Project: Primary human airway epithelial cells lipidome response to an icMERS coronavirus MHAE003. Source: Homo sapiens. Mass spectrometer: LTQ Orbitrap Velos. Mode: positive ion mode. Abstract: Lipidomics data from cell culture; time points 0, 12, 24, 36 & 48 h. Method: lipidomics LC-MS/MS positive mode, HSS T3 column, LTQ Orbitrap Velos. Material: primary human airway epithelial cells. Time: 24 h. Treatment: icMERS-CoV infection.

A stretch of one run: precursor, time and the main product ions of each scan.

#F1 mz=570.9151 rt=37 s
328.152: 120
425.342: 142
427.693: 102
429.317: 101
431.078: 209
441.167: 178
449.219: 135
450.125: 106
473.181: 321
482.146: 166
489.588: 118
499.236: 147
502.780: 89
507.497: 489
508.729: 183
511.109: 671
515.453: 111
517.201: 120
525.973: 457
527.461: 95
529.090: 133
530.028: 328
535.114: 113
541.919: 101
552.964: 999
554.246: 786
555.757: 101
562.113: 135

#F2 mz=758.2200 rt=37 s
149.045: 438
152.114: 28
158.050: 38
161.150: 28
167.055: 158
184.073: 138
221.084: 320
225.043: 205
230.187: 29
239.094: 142
254.263: 39
281.051: 604
285.010: 59
299.061: 999
307.158: 32
314.692: 40
341.017: 270
344.977: 118
355.070: 519
359.029: 585
371.437: 38
415.036: 587
429.088: 292
503.108: 129
646.365: 34

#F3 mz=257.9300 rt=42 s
104.123: 80
113.060: 86
174.811: 102
214.953: 133
257.933: 999

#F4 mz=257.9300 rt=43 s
112.055: 76
114.096: 119
116.139: 46
123.110: 205
132.957: 84
135.159: 33
153.192: 153
156.156: 62
157.076: 41
162.823: 52
169.113: 78
181.139: 105
193.788: 38
197.151: 260
198.101: 320
202.219: 70
210.235: 122
211.243: 46
214.245: 324
215.757: 250
217.009: 999
224.188: 200
230.279: 160
231.267: 99
242.206: 177

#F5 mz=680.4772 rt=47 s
324.182: 92
428.908: 94
463.464: 105
464.656: 122
541.258: 220
563.065: 96
565.782: 112
573.406: 88
581.633: 107
582.333: 113
583.235: 172
593.885: 146
615.356: 121
617.536: 144
618.318: 145
620.109: 213
621.006: 370
622.361: 114
623.547: 95
624.624: 325
626.709: 136
636.524: 145
637.302: 260
644.279: 223
645.359: 175
652.643: 191
662.309: 999
663.096: 490

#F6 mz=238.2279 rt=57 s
115.940: 16
124.005: 804
132.030: 13
139.145: 999
145.031: 20
175.147: 78
177.831: 226
179.975: 90
189.930: 14
194.224: 53
195.157: 142
196.130: 199
197.064: 586
198.062: 126
202.024: 46
204.242: 93
210.200: 97
215.140: 21
219.146: 18
221.261: 178
222.228: 132

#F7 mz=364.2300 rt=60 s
92.995: 158
99.135: 386
109.139: 149
115.126: 230
123.156: 513
149.135: 257
178.176: 144
203.032: 336
247.293: 927
248.254: 999
251.228: 743
252.212: 235
264.179: 254
265.318: 401
267.223: 153
279.268: 165
283.259: 191
290.343: 192
301.247: 596
305.041: 663
306.260: 271
316.328: 155
319.381: 900
320.142: 218
323.078: 317
329.021: 433
347.398: 465
355.812: 168

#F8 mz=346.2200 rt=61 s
77.112: 98
106.053: 111
118.103: 53
146.954: 70
166.883: 66
183.037: 71
183.871: 67
186.934: 62
239.296: 204
248.282: 76
260.238: 123
261.274: 69
264.200: 48
265.290: 78
285.278: 58
286.258: 258
287.131: 201
289.027: 43
296.117: 54
301.319: 685
302.268: 68
303.698: 45
305.079: 129
310.208: 101
311.358: 261
327.038: 58
328.333: 506
329.335: 999

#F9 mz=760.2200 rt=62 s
281.205: 954
282.297: 233
283.168: 371
283.931: 62
341.251: 119
356.189: 75
357.226: 64
415.227: 69
429.272: 301
430.385: 201
431.327: 317
503.495: 338
504.352: 579
505.393: 999
575.103: 67
575.949: 110
599.206: 69
628.013: 87
662.254: 78
701.223: 102
715.150: 82
717.958: 68
724.057: 59
728.993: 63
729.653: 70
730.491: 80
742.017: 124
743.293: 154

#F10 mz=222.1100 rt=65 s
151.118: 93
152.131: 47
175.185: 82
179.177: 281
180.083: 386
181.212: 388
199.086: 34
204.067: 999

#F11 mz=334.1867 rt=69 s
85.873: 30
108.041: 94
109.125: 113
127.048: 30
136.058: 43
164.115: 49
167.163: 221
171.196: 60
172.887: 31
183.144: 67
228.010: 69
235.018: 92
250.153: 71
253.215: 41
257.249: 211
262.270: 83
274.085: 115
275.185: 304
276.224: 155
289.307: 434
293.155: 272
297.179: 44
298.129: 128
306.305: 46
310.913: 37
316.314: 999
317.230: 651
318.085: 83

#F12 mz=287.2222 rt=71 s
117.125: 29
123.968: 26
125.063: 30
143.922: 74
164.129: 29
165.207: 33
169.208: 49
175.164: 35
181.199: 46
184.980: 388
185.907: 39
197.239: 41
205.086: 165
209.253: 72
215.066: 158
216.904: 36
219.277: 28
223.201: 65
224.113: 57
242.160: 55
243.131: 105
245.275: 752
255.208: 36
256.065: 73
259.324: 153
269.150: 769
270.223: 999
283.695: 32

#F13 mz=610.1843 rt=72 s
149.045: 148
167.055: 57
221.084: 244
225.043: 24
239.095: 161
266.999: 13
268.979: 11
281.051: 114
285.009: 285
299.061: 221
344.976: 43
355.069: 999
359.029: 13
373.079: 15
400.984: 91
415.036: 100
418.995: 81
489.055: 25

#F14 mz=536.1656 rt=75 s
149.045: 477
167.055: 170
221.084: 90
223.063: 107
225.043: 33
239.095: 68
281.051: 527
283.030: 15
297.083: 12
299.061: 999
326.965: 29
341.018: 71
344.976: 213
355.069: 28
359.028: 144
399.004: 10
415.036: 432
503.106: 20

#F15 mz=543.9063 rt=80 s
273.282: 187
302.322: 135
307.343: 133
384.370: 148
404.373: 212
423.277: 191
425.863: 256
430.495: 259
449.848: 130
457.149: 156
462.437: 182
470.350: 188
477.561: 154
481.448: 206
483.516: 228
484.180: 499
485.191: 211
486.432: 180
498.561: 260
499.511: 416
500.253: 291
501.371: 178
509.460: 260
513.470: 150
525.457: 366
526.174: 999
527.362: 868
535.101: 136

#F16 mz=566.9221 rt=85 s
235.936: 56
276.952: 98
312.309: 55
392.895: 47
425.206: 56
435.031: 51
436.326: 69
439.250: 51
468.391: 63
469.379: 161
476.658: 60
481.902: 102
487.371: 82
493.526: 85
503.431: 128
507.162: 363
508.233: 120
509.242: 178
522.237: 390
523.116: 230
523.837: 108
526.148: 938
532.628: 49
546.838: 92
548.437: 311
549.448: 999
550.278: 187
558.830: 80

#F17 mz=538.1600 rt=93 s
149.045: 720
150.043: 75
151.042: 189
167.055: 260
169.051: 49
221.084: 124
223.065: 100
225.059: 52
239.094: 64
241.091: 41
281.051: 458
282.051: 205
283.048: 470
299.061: 795
300.062: 383
301.059: 999
343.016: 144
344.976: 110
345.976: 73
346.974: 254
359.024: 58
360.025: 44
361.025: 226
415.034: 124
416.037: 107
417.034: 728
457.464: 31
505.106: 51

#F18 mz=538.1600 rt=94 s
281.253: 61
282.166: 36
283.149: 96
457.531: 13
475.315: 17
478.198: 23
493.140: 14
494.134: 13
504.395: 17
505.270: 360
506.385: 14
520.451: 101
521.309: 999
522.155: 36

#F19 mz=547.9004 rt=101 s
166.942: 150
199.205: 225
358.370: 231
386.166: 216
395.469: 192
408.279: 176
416.351: 169
422.206: 156
427.450: 256
443.356: 194
451.116: 154
458.002: 166
463.128: 208
467.486: 370
475.445: 161
484.434: 193
485.323: 234
486.400: 331
488.240: 469
489.236: 371
490.711: 188
512.277: 161
519.178: 176
522.180: 313
529.408: 436
530.360: 999
531.217: 363
539.219: 375

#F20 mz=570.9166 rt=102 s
313.174: 91
401.344: 88
423.014: 146
431.286: 83
440.096: 112
451.400: 132
452.519: 99
473.259: 143
480.978: 104
482.108: 229
484.304: 188
507.733: 213
509.379: 124
510.611: 106
511.223: 184
513.384: 234
515.865: 103
517.502: 97
525.855: 223
527.076: 323
530.052: 330
533.351: 83
535.146: 115
540.728: 133
543.858: 118
553.219: 999
554.167: 423
562.092: 104

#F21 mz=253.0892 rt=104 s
121.159: 29
123.076: 47
123.940: 15
136.072: 17
137.099: 16
139.136: 53
140.168: 32
141.109: 35
151.183: 35
152.145: 14
160.211: 11
169.177: 15
175.227: 25
193.169: 55
193.854: 33
207.146: 48
221.163: 13
225.209: 13
235.282: 999
243.274: 13

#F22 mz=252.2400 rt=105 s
105.978: 12
130.138: 63
139.028: 102
140.161: 999
155.925: 20
163.193: 14
176.996: 42
181.119: 495
190.012: 14
195.218: 840
196.160: 129
210.268: 134
217.191: 66
225.269: 51
234.158: 499
235.149: 236
236.265: 31

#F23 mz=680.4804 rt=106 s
177.223: 117
265.166: 173
373.437: 79
477.424: 125
507.205: 99
542.551: 120
550.321: 91
564.519: 274
568.575: 137
571.553: 145
581.131: 163
582.187: 166
599.307: 143
617.937: 271
619.061: 240
621.116: 80
624.562: 282
633.786: 133
635.133: 355
636.245: 150
636.923: 112
644.233: 101
645.036: 87
649.966: 240
662.514: 999
663.372: 664
664.452: 150
671.518: 410

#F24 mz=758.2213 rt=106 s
149.045: 528
167.055: 195
184.072: 59
221.084: 332
222.072: 37
225.043: 237
227.788: 36
239.095: 187
241.237: 31
254.957: 37
281.051: 539
285.009: 163
299.062: 999
331.239: 35
341.018: 242
344.977: 166
355.070: 410
359.028: 712
415.036: 482
429.088: 124
474.999: 67
675.177: 36
703.182: 38

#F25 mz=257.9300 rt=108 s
90.060: 78
96.954: 73
106.953: 82
162.955: 70
234.896: 109
257.932: 999

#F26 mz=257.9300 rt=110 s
109.122: 26
119.115: 11
125.078: 12
165.198: 54
168.176: 22
175.904: 17
183.231: 135
195.246: 18
197.070: 127
198.043: 112
202.083: 19
205.214: 60
213.200: 94
213.914: 33
215.113: 83
217.102: 304
222.213: 61
230.267: 126
235.161: 17
241.245: 999
244.216: 17

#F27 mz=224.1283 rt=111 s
126.133: 152
139.088: 49
151.186: 43
152.197: 999
165.103: 579
167.178: 139
177.017: 106
179.142: 39
183.010: 72
185.193: 33
195.190: 68

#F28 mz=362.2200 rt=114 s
123.144: 100
167.120: 61
199.020: 81
201.257: 83
221.257: 119
223.253: 95
233.168: 60
257.278: 235
261.281: 59
263.260: 241
273.032: 104
281.335: 368
281.955: 118
298.719: 128
299.349: 389
302.154: 292
303.081: 149
304.278: 102
305.269: 89
317.159: 999
318.136: 358
321.227: 322
327.290: 240
334.302: 118
335.374: 134
336.399: 102
342.091: 79
345.255: 896

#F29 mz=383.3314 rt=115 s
109.113: 35
147.192: 59
153.155: 35
171.101: 32
177.198: 66
215.240: 37
261.294: 52
265.313: 39
281.338: 156
285.193: 178
286.175: 61
293.343: 67
296.295: 60
299.297: 40
309.800: 41
311.072: 39
321.932: 78
323.265: 404
325.288: 160
327.287: 426
336.943: 63
338.051: 217
339.106: 176
340.162: 132
341.263: 136
342.309: 105
348.424: 39
365.395: 999

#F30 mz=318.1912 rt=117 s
56.915: 73
99.110: 95
123.107: 162
135.900: 181
157.165: 450
195.238: 53
199.182: 116
207.227: 192
208.933: 73
210.000: 214
232.056: 32
256.196: 98
258.318: 398
261.069: 230
261.771: 152
271.169: 38
273.327: 36
276.089: 263
276.974: 99
283.352: 65
290.109: 256
293.084: 38
296.969: 37
300.266: 786
301.314: 999
302.031: 106
307.275: 44
